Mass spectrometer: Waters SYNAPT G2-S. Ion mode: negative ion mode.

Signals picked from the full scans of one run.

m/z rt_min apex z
465.341 13.26 4.4e2 -
235.101 13.26 2.9e2 -
119.050 13.26 2.6e2 -
463.311 13.26 2.1e2 -
303.199 13.32 5.8e2 -
722.512 13.38 7.7e2 -
776.523 13.38 7.6e2 1
844.515 13.38 7.1e2 -
779.564 13.38 6.6e2 -
136.892 13.38 5.5e2 -
796.514 13.46 7.0e2 -
255.234 13.46 5.4e2 -
508.343 13.46 5.3e2 -
305.915 13.46 5.1e2 -
800.546 13.52 7.9e2 -
798.531 13.52 5.5e2 -
144.923 13.52 4.8e2 -
688.549 13.52 4.5e2 -
192.083 13.60 7.6e2 -
199.091 13.60 5.8e2 -
336.858 13.60 4.4e2 -
196.921 13.66 3.7e2 -
324.865 13.66 3.5e2 -
460.838 13.66 2.6e2 -
206.974 13.74 3.8e2 -
394.891 13.80 7.5e2 -
258.916 13.80 7.2e2 -
440.890 13.80 5.4e2 -
114.989 13.80 3.3e2 -
217.861 13.85 5.0e2 -
375.844 13.85 4.5e2 -
330.879 13.85 3.8e2 -
408.820 13.85 2.6e2 -
241.910 13.85 2.5e2 -
493.812 13.85 2.4e2 -
203.937 13.85 2.4e2 -
263.866 13.93 6.8e2 -
350.856 13.93 5.1e2 -
233.931 13.93 4.7e2 -
482.812 13.93 3.7e2 -
407.817 13.93 3.7e2 -
418.846 13.93 3.4e2 -
273.891 13.93 2.6e2 -
208.933 13.93 2.2e2 -
486.834 13.93 1.9e2 -
294.831 13.99 6.8e2 -
265.829 13.99 5.4e2 -
379.822 13.99 4.4e2 -
478.773 13.99 4.0e2 -
618.791 13.99 4.0e2 -
341.864 13.99 3.1e2 -
305.863 13.99 2.5e2 -
250.841 13.99 2.2e2 -
147.935 13.99 1.9e2 -
387.834 13.99 1.7e2 -
203.903 13.99 1.6e2 -
439.889 14.07 5.8e2 -
241.901 14.07 5.0e2 -
650.765 14.07 4.2e2 -
437.848 14.07 2.9e2 -
354.835 14.07 2.7e2 -
371.834 14.07 2.6e2 -
245.879 14.07 2.1e2 -
231.870 14.07 1.7e2 -
556.817 14.13 5.2e2 -
543.791 14.13 3.4e2 -
173.871 14.13 3.3e2 -
309.857 14.13 3.2e2 -
495.742 14.13 3.2e2 -
395.781 14.13 3.1e2 -
357.871 14.13 2.8e2 -
439.789 14.13 2.5e2 -
229.913 14.13 2.3e2 -
416.846 14.13 2.2e2 -
686.776 14.13 1.9e2 -
428.795 14.21 5.7e2 -
679.764 14.21 2.7e2 -
401.835 14.21 2.6e2 -
447.813 14.21 2.5e2 -
245.872 14.21 2.1e2 -
249.966 14.21 1.9e2 -
546.758 14.21 1.7e2 -
563.728 14.26 1.7e2 -
153.920 14.26 1.4e2 -
359.870 14.32 5.3e2 -
273.865 14.32 2.4e2 -
320.883 14.32 2.4e2 -
466.851 14.32 2.3e2 -
363.893 14.32 1.8e2 -
303.914 14.40 2.4e2 -
497.783 14.40 2.2e2 -
245.860 14.46 4.1e2 -
381.836 14.46 3.6e2 -
330.841 14.46 2.3e2 -
642.748 14.46 2.2e2 -
426.799 14.46 1.5e2 -
527.818 14.59 4.6e2 -
